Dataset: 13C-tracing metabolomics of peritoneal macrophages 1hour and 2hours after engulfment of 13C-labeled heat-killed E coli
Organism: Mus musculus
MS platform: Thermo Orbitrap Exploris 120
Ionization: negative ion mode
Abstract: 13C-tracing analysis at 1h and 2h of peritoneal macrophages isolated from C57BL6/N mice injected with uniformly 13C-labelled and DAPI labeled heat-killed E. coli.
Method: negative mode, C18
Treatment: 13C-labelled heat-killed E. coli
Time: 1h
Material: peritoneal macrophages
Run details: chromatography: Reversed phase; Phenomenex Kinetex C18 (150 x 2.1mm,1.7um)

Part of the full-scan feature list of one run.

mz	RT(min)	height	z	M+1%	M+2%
198.075	0.65	1.3e5	-	-	-
388.959	0.65	1.3e5	-	-	-
440.915	0.65	1.1e5	-	-	-
173.009	0.65	9.8e4	-	-	-
538.913	0.65	8.9e4	-	-	-
121.030	0.65	8.6e4	-	-	-
180.973	0.66	5.5e5	-	-	-
100.934	0.66	4.3e5	-	-	-
115.921	0.66	2.1e5	-	-	-
278.996	0.66	1.2e5	-	-	-
115.040	0.66	1.1e5	-	-	-
470.962	0.66	1.0e5	-	-	-
620.916	0.66	1.0e5	-	-	-
456.946	0.66	9.5e4	-	-	-
131.944	0.66	6.8e4	-	-	-
482.986	0.66	6.1e4	-	-	-
142.975	0.66	2.5e5	-	-	-
374.943	0.66	1.4e5	-	-	-
576.890	0.66	1.2e5	-	-	-
740.896	0.66	1.1e5	-	-	-
239.078	0.66	1.0e5	-	-	-
566.861	0.66	8.1e4	-	-	-
278.950	0.66	7.6e4	-	-	-
726.881	0.66	7.5e4	-	-	-
136.026	0.66	7.0e4	-	-	-
770.013	0.66	6.6e4	-	-	-
644.960	0.67	2.9e5	1	23	-
442.930	0.67	9.4e4	-	-	-
134.047	0.67	5.2e5	-	-	-
466.938	0.67	1.2e5	-	-	-
128.959	0.67	9.3e4	-	-	-
147.019	0.67	9.0e4	-	-	-
534.962	0.67	8.9e4	-	-	-
644.877	0.67	8.1e4	-	-	-
358.912	0.67	7.1e4	-	-	-
145.027	0.67	6.0e4	-	-	-
248.960	0.68	6.2e5	-	-	-
576.973	0.68	5.8e5	1	15	-
658.976	0.68	4.8e5	1	17	-
130.944	0.68	4.1e5	-	-	-
